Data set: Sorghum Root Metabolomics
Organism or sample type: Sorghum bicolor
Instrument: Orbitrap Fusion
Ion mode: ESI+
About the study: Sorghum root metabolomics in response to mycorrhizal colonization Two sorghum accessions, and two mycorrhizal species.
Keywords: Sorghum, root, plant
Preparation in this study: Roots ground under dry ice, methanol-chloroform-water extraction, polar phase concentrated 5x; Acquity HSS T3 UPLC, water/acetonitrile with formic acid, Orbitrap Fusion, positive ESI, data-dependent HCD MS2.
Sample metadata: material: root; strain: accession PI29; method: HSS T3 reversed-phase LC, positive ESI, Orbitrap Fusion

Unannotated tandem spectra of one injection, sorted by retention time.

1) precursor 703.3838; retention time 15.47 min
135.0800  1.000
209.1171  0.696
325.1804  0.239
173.0957  0.108
251.1642  0.046
191.1068  0.045
493.2576  0.041
107.0486  0.034

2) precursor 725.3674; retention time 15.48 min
725.3651  1.000
552.5217  0.029
635.3062  0.027
246.3075  0.026

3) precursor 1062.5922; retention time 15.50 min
135.0799  1.000
237.1485  0.524
325.1805  0.459
173.0959  0.221
209.1174  0.139
191.1051  0.085
457.2377  0.078
661.7842  0.060
453.5441  0.058
145.0639  0.056
455.0516  0.056
635.8398  0.053

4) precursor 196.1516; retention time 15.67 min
91.0570  1.000
80.9999  0.209
81.0695  0.168
95.0154  0.122
93.0362  0.109
107.0520  0.108
96.9948  0.092
89.0415  0.032
117.0735  0.031

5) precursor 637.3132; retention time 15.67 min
637.3132  1.000
371.0468  0.120
622.2820  0.094
257.1082  0.035
489.1142  0.032

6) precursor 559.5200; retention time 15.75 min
486.4312  1.000
123.1164  0.398
559.5200  0.242
420.3844  0.236
103.9329  0.035

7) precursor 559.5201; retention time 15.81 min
486.4310  1.000
123.1165  0.339
420.3841  0.326
559.5206  0.291
273.7434  0.037
148.0648  0.035
418.3694  0.034
553.6835  0.034
133.9956  0.033

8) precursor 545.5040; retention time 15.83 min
472.4150  1.000
123.1161  0.352
545.5046  0.297
406.3676  0.222
386.4516  0.036
365.1003  0.034
318.8152  0.033
230.2163  0.031

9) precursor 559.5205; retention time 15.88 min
486.4300  1.000
420.3833  0.323
123.1162  0.313
559.5197  0.266

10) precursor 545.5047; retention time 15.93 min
472.4153  1.000
123.1164  0.363
545.5040  0.323
406.3683  0.268
472.4897  0.064
270.9284  0.039
433.3816  0.039
512.9962  0.039
375.1804  0.038

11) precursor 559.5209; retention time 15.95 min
486.4314  1.000
123.1164  0.334
420.3844  0.283
559.5182  0.234
283.8579  0.038

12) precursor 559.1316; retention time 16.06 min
486.4307  1.000
559.1319  0.950
123.1164  0.287
420.3852  0.190
233.1896  0.084
418.4823  0.053
92.1227  0.049
176.7870  0.047
112.0062  0.043

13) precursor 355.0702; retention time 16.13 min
285.0098  1.000
91.0569  0.507
268.9778  0.215
303.0212  0.100
308.8996  0.040

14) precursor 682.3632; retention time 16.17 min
581.2435  1.000
525.1802  0.766
337.0238  0.356
393.0865  0.321
469.1179  0.163
637.3027  0.075
104.0393  0.064
276.1278  0.060
289.7810  0.060
260.9974  0.060
299.7602  0.060
87.0421  0.059
264.9904  0.056

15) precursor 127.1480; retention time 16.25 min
111.0913  1.000
86.0596  0.210
83.0601  0.079
85.0389  0.075

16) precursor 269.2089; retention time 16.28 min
241.0490  1.000
93.9607  0.573
202.9872  0.534
118.0027  0.488

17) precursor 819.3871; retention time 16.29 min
819.3862  1.000
804.3599  0.198
135.0798  0.088
735.5277  0.049
411.1618  0.047
207.2479  0.043

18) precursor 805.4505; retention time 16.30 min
135.0800  1.000
209.1168  0.290
325.1796  0.281
173.0957  0.246
457.2378  0.164
191.1060  0.085
281.1753  0.070
107.0486  0.047
133.0640  0.043
175.1119  0.042
147.0806  0.033

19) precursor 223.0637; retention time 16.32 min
173.5126  1.000
209.0124  0.163
162.7470  0.126
116.6058  0.125
140.3252  0.108
125.3650  0.107

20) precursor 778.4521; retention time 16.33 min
135.0799  1.000
325.1798  0.445
237.1481  0.334
173.0957  0.177
209.1168  0.157
457.2368  0.079
191.1064  0.063
107.0487  0.049
175.1114  0.037
281.1742  0.033

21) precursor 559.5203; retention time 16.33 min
486.4301  1.000
420.3846  0.319
123.1163  0.296
559.5200  0.288
492.5238  0.040
108.9084  0.037
298.9880  0.037
195.8069  0.036

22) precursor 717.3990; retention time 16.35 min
135.0800  1.000
237.1484  0.363
325.1801  0.251
173.0957  0.117
103.0753  0.050
107.0485  0.048
650.7017  0.042
428.7397  0.035
457.2432  0.034
191.1057  0.032
139.9838  0.031

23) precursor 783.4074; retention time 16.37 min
783.4075  1.000
184.0729  0.048
87.0423  0.040
87.0476  0.037
778.4292  0.029
102.8551  0.028
492.3504  0.027
615.6953  0.027
100.0109  0.024
99.0845  0.023

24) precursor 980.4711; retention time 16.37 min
135.0799  1.000
227.0828  0.605
209.1171  0.361
325.1801  0.252
173.0957  0.139
493.2583  0.075
84.0977  0.049

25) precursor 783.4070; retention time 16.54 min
783.4077  1.000
184.0725  0.102
514.4102  0.053
129.0109  0.045
84.8800  0.041

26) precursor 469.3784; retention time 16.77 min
287.1753  1.000
469.3831  0.551
123.0947  0.433
265.0418  0.358
96.0505  0.321

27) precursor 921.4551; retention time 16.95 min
921.4547  1.000
173.5172  0.183
173.4977  0.101
102.3798  0.029
158.2301  0.016
351.3378  0.016
154.3993  0.015

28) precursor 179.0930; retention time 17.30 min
116.9715  1.000
115.9636  0.108
98.9611  0.082
105.8955  0.033
